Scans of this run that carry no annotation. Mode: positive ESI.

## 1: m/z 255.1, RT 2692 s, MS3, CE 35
productMz = [118.7, 132.9, 136.9, 145.0, 157.0, 180.8, 183.1, 185.1, 199.1, 209.2, 211.2, 213.1, 225.5, 227.2, 237.1]
rel = [5, 4, 60, 11, 10, 11, 6, 9, 100, 4, 8, 7, 9, 100, 19]

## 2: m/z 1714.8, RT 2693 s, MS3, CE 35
productMz = [704.6, 744.4, 764.4, 778.7, 808.6, 906.8, 1048.5, 1162.7, 1212.4, 1215.5, 1239.6, 1275.6, 1293.5, 1334.1, 1348.9, 1350.7, 1372.7, 1485.3, 1504.7, 1585.3, 1601.7, 1608.4, 1661.7, 1678.9, 1683.1, 1684.8, 1697.0, 1698.2]
rel = [24, 10, 29, 17, 30, 22, 20, 17, 14, 12, 10, 15, 9, 20, 15, 13, 14, 44, 27, 30, 13, 10, 11, 47, 37, 16, 100, 30]

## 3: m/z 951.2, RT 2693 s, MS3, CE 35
productMz = [286.6, 326.1, 407.1, 414.1, 415.3, 563.3, 638.3, 646.3, 672.8, 678.9, 695.4, 716.5, 723.5, 743.7, 776.1, 801.0, 831.0, 835.5, 836.8, 840.0, 845.4, 846.1, 849.0, 858.0, 871.6, 896.9, 921.8, 924.3]
rel = [35, 14, 11, 17, 49, 7, 12, 23, 12, 11, 17, 50, 22, 100, 46, 49, 47, 7, 21, 75, 46, 32, 69, 63, 24, 9, 21, 35]

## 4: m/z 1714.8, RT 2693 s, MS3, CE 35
productMz = [786.6, 818.3, 861.3, 878.3, 889.9, 946.3, 1162.7, 1275.6, 1328.3, 1368.6, 1391.0, 1406.8, 1485.6, 1598.6, 1618.1, 1660.9, 1669.8, 1674.3, 1678.5, 1697.0]
rel = [23, 43, 31, 8, 7, 11, 12, 24, 9, 29, 21, 10, 15, 21, 7, 59, 12, 18, 27, 100]

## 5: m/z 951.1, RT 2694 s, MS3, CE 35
productMz = [415.5, 643.4, 675.1, 677.3, 695.2, 778.2, 809.0, 811.2, 845.6, 849.1, 857.2, 929.2, 932.9]
rel = [65, 25, 10, 64, 26, 100, 59, 87, 88, 64, 36, 21, 54]

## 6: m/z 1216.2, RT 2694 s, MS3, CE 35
productMz = [692.6, 774.1, 833.0, 844.7, 883.8, 977.4, 1040.4, 1050.7, 1052.2, 1092.8, 1093.4, 1138.1, 1148.4]
rel = [20, 30, 77, 39, 18, 44, 10, 20, 35, 100, 31, 81, 48]

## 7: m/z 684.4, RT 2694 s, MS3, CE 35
productMz = [474.4, 656.6, 666.4]
rel = [21, 100, 8]

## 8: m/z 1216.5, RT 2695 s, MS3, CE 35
productMz = [349.7, 436.5, 649.1, 673.5, 891.2, 937.2, 994.1, 1043.5, 1079.2, 1093.8, 1132.2, 1146.1, 1198.9]
rel = [19, 23, 7, 61, 12, 24, 12, 43, 31, 100, 77, 43, 63]

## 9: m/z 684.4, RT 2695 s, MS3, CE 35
productMz = [194.3, 266.0, 456.6, 474.3, 476.4, 543.5, 571.3, 656.4, 667.6]
rel = [4, 7, 7, 91, 15, 4, 13, 100, 10]

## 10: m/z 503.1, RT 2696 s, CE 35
productMz = [255.0]
rel = [100]

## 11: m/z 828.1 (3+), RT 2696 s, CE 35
productMz = [496.4, 663.2, 994.4, 995.2, 1043.9, 1093.2, 1094.0, 1142.7, 1911.7, 1959.8, 1981.8, 1997.1, 1998.0]
rel = [6, 3, 100, 12, 21, 11, 4, 5, 5, 6, 5, 7, 4]

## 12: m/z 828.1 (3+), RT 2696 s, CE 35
productMz = [397.2, 478.4, 496.3, 663.5, 994.4, 995.3, 1043.6, 1044.3, 1093.4, 1094.4, 1143.0, 1908.0, 1975.4, 1981.2, 1982.0, 1994.8]
rel = [4, 4, 7, 5, 100, 30, 10, 16, 9, 5, 3, 4, 3, 7, 5, 4]

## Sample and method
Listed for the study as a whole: food metagenome, blank sample
Acquired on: LTQ-FT (Thermo Fisher Scientific)
Sample: organism: food metagenome; food: Pork hum
Study: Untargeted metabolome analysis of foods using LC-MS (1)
